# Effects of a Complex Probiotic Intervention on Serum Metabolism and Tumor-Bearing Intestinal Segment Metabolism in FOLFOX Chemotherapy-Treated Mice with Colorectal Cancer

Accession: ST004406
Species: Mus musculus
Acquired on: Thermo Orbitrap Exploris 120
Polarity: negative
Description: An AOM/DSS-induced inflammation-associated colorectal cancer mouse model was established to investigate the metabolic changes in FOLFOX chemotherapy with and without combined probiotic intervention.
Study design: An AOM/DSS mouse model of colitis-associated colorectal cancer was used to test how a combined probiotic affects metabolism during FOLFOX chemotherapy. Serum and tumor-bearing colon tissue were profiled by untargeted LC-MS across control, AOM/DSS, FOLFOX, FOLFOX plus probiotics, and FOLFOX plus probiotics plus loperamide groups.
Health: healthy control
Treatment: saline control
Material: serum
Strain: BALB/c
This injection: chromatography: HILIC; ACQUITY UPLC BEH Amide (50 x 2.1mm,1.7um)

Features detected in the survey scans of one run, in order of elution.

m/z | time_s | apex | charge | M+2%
660.660 | 81 | 1.3e5 | - | -
920.503 | 81 | 1.3e5 | - | -
1013.009 | 81 | 1.2e5 | - | -
1014.257 | 81 | 1.2e5 | - | -
643.659 | 81 | 1.0e5 | - | -
838.003 | 82 | 1.1e6 | - | -
943.260 | 82 | 2.4e5 | - | -
659.995 | 82 | 1.8e5 | - | -
552.658 | 82 | 1.7e5 | - | -
766.001 | 82 | 1.5e5 | - | -
1131.516 | 82 | 1.2e5 | 2 | -
639.664 | 82 | 1.1e5 | - | -
917.256 | 82 | 9.3e4 | - | -
874.334 | 82 | 6.9e4 | - | -
1014.347 | 82 | 1.2e5 | - | -
1049.514 | 82 | 1.1e5 | - | -
728.003 | 82 | 1.1e5 | - | -
589.324 | 82 | 1.0e5 | - | -
229.047 | 83 | 1.0e6 | 1 | 33
123.949 | 83 | 2.3e5 | - | -
771.749 | 83 | 8.8e4 | - | -
1102.019 | 83 | 7.5e4 | - | -
125.946 | 84 | 2.3e5 | - | -
730.999 | 84 | 2.3e5 | - | -
1173.266 | 84 | 1.6e5 | - | -
121.944 | 84 | 8.7e4 | - | -
217.029 | 84 | 8.1e4 | - | -
1108.009 | 84 | 1.1e5 | - | -
1156.519 | 84 | 1.0e5 | 2 | -
764.669 | 84 | 9.7e4 | - | -
781.006 | 84 | 9.5e4 | - | -
907.252 | 84 | 8.7e4 | - | -
1105.015 | 85 | 2.6e5 | - | -
1079.512 | 85 | 2.5e5 | - | -
127.943 | 85 | 7.5e4 | - | -
1052.678 | 86 | 5.6e5 | - | -
1051.013 | 86 | 3.8e5 | - | -
944.757 | 86 | 3.2e5 | - | -
1035.675 | 86 | 2.3e5 | - | -
1012.014 | 86 | 1.9e5 | - | -
891.006 | 86 | 1.8e5 | - | -
1159.017 | 86 | 1.8e5 | - | -
890.008 | 86 | 1.6e5 | - | -
916.010 | 86 | 1.5e5 | 2 | -
1091.267 | 86 | 1.3e5 | - | -
1081.508 | 86 | 1.0e5 | - | -
1031.016 | 86 | 1.9e5 | - | -
1160.515 | 86 | 1.1e5 | - | -
1067.259 | 86 | 8.9e4 | - | -
624.660 | 86 | 8.8e4 | - | -
1117.766 | 86 | 8.8e4 | - | -
947.252 | 87 | 1.6e5 | - | -
920.005 | 87 | 1.5e5 | - | -
313.237 | 87 | 1.2e5 | - | -
809.535 | 87 | 1.2e5 | - | -
1079.261 | 87 | 1.1e5 | 2 | -
1174.763 | 87 | 9.6e4 | - | -
837.565 | 88 | 3.8e5 | - | -
163.039 | 88 | 3.3e5 | - | -
931.757 | 88 | 3.1e5 | - | -
948.003 | 88 | 2.9e5 | - | -
1158.018 | 88 | 2.0e5 | - | -
929.759 | 88 | 2.0e5 | - | -
890.506 | 88 | 1.8e5 | - | -
1009.266 | 88 | 1.3e5 | - | -
496.295 | 88 | 9.4e4 | - | -
944.009 | 88 | 9.3e5 | - | -
839.001 | 88 | 5.9e5 | - | -
1054.009 | 88 | 4.5e5 | - | -
1016.677 | 88 | 4.4e5 | - | -
783.003 | 88 | 4.0e5 | 1 | -
1033.679 | 88 | 3.4e5 | - | -
1032.347 | 88 | 3.0e5 | - | -
943.759 | 88 | 2.5e5 | - | -
697.327 | 88 | 2.3e5 | - | -
1106.512 | 88 | 2.1e5 | - | -
1172.268 | 88 | 2.0e5 | - | -
1017.008 | 88 | 1.8e5 | - | -
903.259 | 88 | 1.7e5 | - | -
838.747 | 88 | 1.6e5 | - | -
942.760 | 88 | 1.5e5 | - | -
1037.672 | 88 | 1.3e5 | - | -
170.022 | 88 | 1.2e5 | - | -
1169.769 | 88 | 9.9e4 | - | -
840.584 | 89 | 5.1e5 | - | -
835.008 | 89 | 2.6e5 | - | -
1077.515 | 89 | 2.6e5 | 2 | -
287.089 | 89 | 2.3e5 | - | -
1104.016 | 89 | 2.1e5 | - | -
946.672 | 89 | 2.1e5 | 3 | -
1065.762 | 89 | 2.0e5 | - | -
943.343 | 89 | 1.9e5 | - | -
94.980 | 89 | 1.8e5 | - | -
941.013 | 89 | 1.6e5 | - | -
732.496 | 89 | 1.6e5 | - | -
1020.005 | 89 | 1.6e5 | - | -
1143.767 | 89 | 1.5e5 | 1 | -
1053.674 | 89 | 1.4e5 | - | -
915.512 | 89 | 1.3e5 | - | -
108.919 | 89 | 1.3e5 | - | -
931.507 | 89 | 1.3e5 | - | -
1090.765 | 89 | 1.3e5 | - | -
692.002 | 89 | 1.2e5 | - | -
1011.509 | 89 | 1.2e5 | - | -
661.326 | 89 | 9.7e4 | - | -
166.835 | 89 | 9.4e4 | - | -
930.009 | 89 | 9.4e4 | - | -
836.256 | 89 | 9.1e4 | 2 | -
942.012 | 90 | 3.9e5 | 2 | -
1033.013 | 90 | 3.9e5 | 1 | -
918.007 | 90 | 2.9e5 | - | -
1170.770 | 90 | 2.1e5 | 2 | -
1009.762 | 90 | 1.6e5 | 2 | -
1037.008 | 90 | 1.6e5 | - | -
1184.020 | 90 | 1.4e5 | - | -
928.760 | 90 | 1.4e5 | - | -
1174.264 | 90 | 1.4e5 | - | -
873.662 | 90 | 1.4e5 | - | -
1118.268 | 90 | 1.3e5 | 1 | -
877.755 | 90 | 1.1e5 | - | -
906.754 | 90 | 9.4e4 | - | -
945.007 | 90 | 9.4e5 | - | -
1051.346 | 90 | 6.4e5 | - | -
785.000 | 90 | 4.5e5 | - | -
1017.342 | 90 | 4.0e5 | - | -
978.679 | 90 | 4.0e5 | - | -
838.502 | 90 | 3.6e5 | - | -
730.000 | 90 | 3.3e5 | - | -
927.007 | 90 | 2.7e5 | - | -
945.341 | 90 | 2.6e5 | - | -
1031.682 | 90 | 2.4e5 | - | -
838.567 | 90 | 1.9e5 | - | -
765.335 | 90 | 1.9e5 | - | -
220.031 | 90 | 1.8e5 | - | -
1050.348 | 90 | 1.7e5 | - | -
1063.763 | 90 | 1.5e5 | 2 | -
821.001 | 90 | 1.3e5 | - | -
976.681 | 90 | 1.3e5 | - | -
902.759 | 90 | 1.3e5 | - | -
908.007 | 90 | 1.2e5 | - | -
869.623 | 90 | 1.2e5 | - | -
949.000 | 90 | 1.2e5 | - | -
135.894 | 90 | 1.1e5 | - | -
1075.517 | 90 | 1.1e5 | - | -
267.123 | 90 | 9.4e4 | - | -
158.033 | 91 | 1.2e6 | - | -
839.581 | 91 | 9.5e5 | - | -
140.009 | 91 | 8.5e5 | - | -
1050.015 | 91 | 6.8e5 | - | -
70.946 | 91 | 6.2e5 | - | -
943.011 | 91 | 5.8e5 | - | -
872.007 | 91 | 3.1e5 | - | -
1079.013 | 91 | 3.0e5 | - | -
1104.516 | 91 | 2.6e5 | - | -
925.676 | 91 | 2.4e5 | - | -
1012.759 | 91 | 2.3e5 | - | -
932.755 | 91 | 2.3e5 | - | -
942.678 | 91 | 1.8e5 | - | -
767.332 | 91 | 1.6e5 | - | -
838.252 | 91 | 1.5e5 | - | -
1025.013 | 91 | 1.5e5 | - | -
182.003 | 91 | 1.2e5 | - | -
1143.271 | 91 | 1.2e5 | - | -
840.496 | 91 | 1.2e5 | - | -
729.333 | 91 | 1.0e5 | - | -
1034.675 | 91 | 9.8e4 | - | -
799.339 | 91 | 9.4e4 | - | -
1014.680 | 92 | 4.3e5 | 1 | -
1053.010 | 92 | 4.1e5 | - | -
72.943 | 92 | 4.0e5 | - | -
930.260 | 92 | 2.6e5 | 2 | -
918.506 | 92 | 2.6e5 | - | -
1005.684 | 92 | 2.0e5 | 1 | -
1092.265 | 92 | 1.9e5 | - | -
766.666 | 92 | 1.7e5 | - | -
1145.765 | 92 | 1.6e5 | 1 | -
1131.517 | 92 | 1.6e5 | - | -
553.323 | 92 | 1.4e5 | - | -
1011.010 | 92 | 1.4e5 | - | -
963.011 | 92 | 1.1e5 | - | -
827.583 | 92 | 9.9e4 | - | -
1016.011 | 92 | 5.5e5 | - | -
837.504 | 92 | 4.3e5 | - | -
978.013 | 92 | 2.9e5 | - | -
1106.013 | 92 | 2.1e5 | - | -
904.256 | 92 | 2.0e5 | 2 | -
1076.516 | 92 | 1.9e5 | - | -
731.331 | 92 | 1.6e5 | - | -
1144.267 | 92 | 1.5e5 | - | -
1184.520 | 92 | 1.4e5 | 2 | -
1053.510 | 92 | 1.4e5 | - | -
1049.683 | 92 | 1.3e5 | - | -
1014.256 | 92 | 1.3e5 | - | -
1108.008 | 92 | 1.3e5 | - | -
1078.764 | 92 | 1.2e5 | 2 | -
347.198 | 92 | 1.0e5 | - | -
1050.681 | 93 | 5.6e5 | - | -
300.038 | 93 | 4.9e5 | - | -
1014.013 | 93 | 3.8e5 | 1 | -
947.503 | 93 | 3.0e5 | - | -
946.753 | 93 | 2.3e5 | - | -
731.498 | 93 | 2.2e5 | - | -
984.005 | 93 | 2.0e5 | - | -
1066.260 | 93 | 2.0e5 | 2 | -
933.754 | 93 | 2.0e5 | 2 | -
1156.018 | 93 | 1.2e5 | - | -
930.510 | 93 | 1.1e5 | 2 | -
470.279 | 93 | 1.0e5 | - | -
819.668 | 93 | 1.0e5 | - | -
921.572 | 93 | 2.1e5 | 1 | 80
905.256 | 93 | 2.0e5 | 3 | -
1012.684 | 93 | 1.9e5 | - | -
1157.519 | 93 | 1.6e5 | 1 | 105
861.659 | 93 | 1.5e5 | - | -
1131.018 | 93 | 1.5e5 | - | -
795.636 | 93 | 1.4e5 | - | -
1019.007 | 93 | 1.3e5 | - | -
1024.513 | 93 | 1.2e5 | - | -
1067.260 | 93 | 1.1e5 | - | -
844.606 | 94 | 4.9e5 | - | -
94.183 | 94 | 4.0e5 | - | -
305.053 | 94 | 3.3e5 | - | -
1034.344 | 94 | 3.1e5 | - | -
907.602 | 94 | 2.2e5 | 1 | -
906.603 | 94 | 2.0e5 | - | -
785.998 | 94 | 1.9e5 | - | -
837.631 | 94 | 1.4e5 | - | -
106.922 | 94 | 1.1e5 | - | -
623.994 | 94 | 9.9e4 | - | -
1026.011 | 94 | 9.7e4 | - | -
947.337 | 94 | 9.2e4 | - | -
833.628 | 95 | 1.6e6 | 1 | 43
874.666 | 95 | 4.8e5 | 1 | -
917.009 | 95 | 2.3e5 | - | -
94.294 | 95 | 2.1e5 | - | -
93.959 | 95 | 2.0e5 | - | -
1051.512 | 95 | 2.0e5 | - | -
1107.509 | 95 | 1.4e5 | - | -
307.050 | 95 | 1.2e5 | - | -
920.503 | 95 | 1.2e5 | - | -
94.070 | 95 | 1.1e5 | - | -
1062.763 | 95 | 9.4e4 | - | -
94.405 | 95 | 8.6e4 | - | -
824.627 | 95 | 8.1e4 | - | -
1012.260 | 95 | 2.6e5 | - | -
797.645 | 95 | 1.9e5 | - | -
1081.009 | 95 | 1.9e5 | - | -
947.253 | 95 | 1.8e5 | 1 | -
903.588 | 95 | 1.8e5 | 1 | -
167.033 | 95 | 1.6e5 | - | -
1160.015 | 95 | 1.5e5 | - | -
782.005 | 95 | 1.3e5 | - | -
137.024 | 95 | 1.1e5 | - | -
919.558 | 95 | 1.0e5 | - | -
1015.345 | 96 | 4.8e5 | - | -
836.505 | 96 | 3.6e5 | 2 | -
932.256 | 96 | 2.7e5 | - | -
1170.270 | 96 | 1.5e5 | - | -
732.996 | 96 | 1.2e5 | - | -
624.660 | 96 | 1.1e5 | - | -
765.335 | 96 | 1.0e5 | - | -
869.673 | 96 | 9.9e4 | - | -
87.972 | 97 | 4.4e5 | - | -
983.339 | 97 | 2.3e5 | - | -
1077.016 | 97 | 2.1e5 | - | -
783.503 | 97 | 1.9e5 | - | -
785.499 | 97 | 1.7e5 | - | -
889.508 | 97 | 1.4e5 | - | -
932.004 | 97 | 1.2e5 | - | -
587.993 | 97 | 1.2e5 | - | -
339.209 | 97 | 9.2e4 | - | -
739.551 | 97 | 1.4e6 | 1 | -
1018.008 | 97 | 3.8e5 | - | -
730.499 | 97 | 2.2e5 | - | -
1103.019 | 97 | 1.9e5 | - | -
1076.016 | 97 | 1.4e5 | - | -
728.502 | 97 | 1.1e5 | 2 | -
1132.016 | 97 | 1.1e5 | - | -
1011.262 | 98 | 2.7e5 | - | -
782.504 | 98 | 1.6e5 | - | -
730.666 | 98 | 1.2e5 | - | -
1089.766 | 98 | 1.1e5 | - | -
1092.760 | 98 | 9.8e4 | - | -
784.501 | 99 | 2.1e5 | - | -
1036.340 | 99 | 1.7e5 | - | -
981.007 | 99 | 1.6e5 | - | -
1064.762 | 99 | 1.6e5 | - | -
604.994 | 99 | 1.0e5 | - | -
977.347 | 99 | 2.0e5 | - | -
919.006 | 99 | 2.0e5 | - | -
945.256 | 100 | 2.7e5 | - | -
1078.514 | 100 | 2.6e5 | - | -
1011.760 | 100 | 2.3e5 | - | -
1013.758 | 100 | 1.8e5 | - | -
1187.017 | 100 | 9.5e4 | - | -
202.108 | 101 | 1.2e6 | - | -
946.006 | 101 | 8.7e5 | - | -
1053.343 | 101 | 4.5e5 | - | -
222.025 | 101 | 4.2e5 | - | -
1013.347 | 101 | 2.5e5 | - | -
1055.340 | 101 | 1.8e5 | - | -
291.208 | 101 | 1.4e5 | - | -
409.985 | 101 | 1.1e5 | - | -
220.064 | 101 | 2.0e6 | - | -
152.002 | 101 | 2.0e6 | - | -
81.948 | 101 | 1.8e6 | - | -
514.282 | 101 | 1.4e6 | - | -
273.170 | 101 | 7.7e5 | - | -
221.029 | 101 | 6.1e5 | - | -
71.014 | 101 | 5.7e5 | - | -
159.029 | 101 | 3.8e5 | - | -
461.326 | 101 | 3.8e5 | - | -
1054.675 | 101 | 3.4e5 | - | -
262.111 | 101 | 3.3e5 | - | -
315.208 | 101 | 2.9e5 | - | -
105.019 | 101 | 2.4e5 | - | -
85.063 | 101 | 2.3e5 | - | -
319.239 | 101 | 2.0e5 | - | -
317.224 | 101 | 2.0e5 | - | -
228.042 | 102 | 1.8e6 | - | -
655.423 | 102 | 1.6e6 | 1 | -
779.580 | 102 | 1.4e6 | 1 | 42
792.529 | 102 | 1.2e6 | 1 | -
287.089 | 102 | 9.4e5 | - | -
163.840 | 102 | 8.9e5 | - | -
165.837 | 102 | 8.9e5 | - | -
817.597 | 102 | 8.7e5 | 1 | -
361.201 | 102 | 8.3e5 | - | -
789.567 | 102 | 7.6e5 | - | -
74.024 | 102 | 6.9e5 | - | -
296.099 | 102 | 6.7e5 | - | -
332.075 | 102 | 6.6e5 | - | -
820.557 | 102 | 6.5e5 | - | -
164.839 | 102 | 6.4e5 | - | -
186.076 | 102 | 6.0e5 | - | -
443.255 | 102 | 5.7e5 | - | -
851.650 | 102 | 5.6e5 | - | -
162.842 | 102 | 5.1e5 | - | -
84.839 | 102 | 5.0e5 | - | -
144.045 | 102 | 4.5e5 | - | -
116.035 | 102 | 3.5e5 | - | -
137.986 | 102 | 3.4e5 | - | -
473.144 | 102 | 3.2e5 | - | -
822.561 | 102 | 3.2e5 | - | -
99.045 | 102 | 3.2e5 | - | -
167.834 | 102 | 2.7e5 | - | -
119.034 | 102 | 2.7e5 | - | -
289.086 | 102 | 2.6e5 | - | -
832.617 | 102 | 2.6e5 | - | -
815.581 | 102 | 2.5e5 | - | -
797.652 | 102 | 2.3e5 | - | -
82.170 | 103 | 2.0e6 | - | -
792.585 | 103 | 2.0e6 | - | -
883.528 | 103 | 1.5e6 | 1 | -
947.574 | 103 | 1.3e6 | - | -
136.891 | 103 | 1.3e6 | - | -
215.032 | 103 | 1.2e6 | - | -
761.535 | 103 | 1.2e6 | - | -
191.019 | 103 | 1.1e6 | - | -
279.134 | 103 | 8.9e5 | - | -
82.282 | 103 | 8.8e5 | - | -
119.946 | 103 | 8.5e5 | - | -
790.569 | 103 | 8.1e5 | - | -
81.724 | 103 | 8.1e5 | - | -
777.565 | 103 | 7.6e5 | 1 | -
227.043 | 103 | 7.2e5 | - | -
839.495 | 103 | 6.8e5 | 1 | 61
749.534 | 103 | 6.2e5 | - | -
122.975 | 103 | 6.2e5 | - | -
303.011 | 103 | 6.1e5 | - | -
165.019 | 103 | 6.1e5 | - | -
715.571 | 103 | 5.7e5 | - | -
793.477 | 103 | 5.1e5 | - | -
75.008 | 103 | 4.4e5 | - | -
163.039 | 103 | 4.4e5 | - | -
135.894 | 103 | 4.2e5 | - | -
825.518 | 103 | 4.2e5 | - | -
200.032 | 103 | 3.8e5 | - | -
217.029 | 103 | 3.7e5 | - | -
871.423 | 103 | 3.7e5 | - | -
807.612 | 103 | 3.3e5 | - | -
857.513 | 103 | 3.2e5 | - | -
236.104 | 103 | 3.2e5 | - | -
226.011 | 103 | 3.1e5 | - | -
824.515 | 103 | 2.8e5 | - | -
309.206 | 103 | 2.8e5 | - | -
337.118 | 103 | 2.7e5 | - | -
231.027 | 103 | 2.6e5 | - | -
154.036 | 103 | 2.5e5 | - | -
132.900 | 103 | 2.5e5 | - | -
546.391 | 103 | 2.3e5 | - | -
167.034 | 103 | 2.3e5 | - | -
369.227 | 103 | 2.2e5 | - | -
312.225 | 103 | 2.0e5 | - | -
810.456 | 103 | 2.0e5 | - | -
88.388 | 103 | 1.5e5 | - | -
373.149 | 103 | 1.3e6 | - | -
116.928 | 103 | 1.2e6 | - | -
617.270 | 103 | 1.2e6 | 1 | -
298.069 | 103 | 9.8e5 | - | -
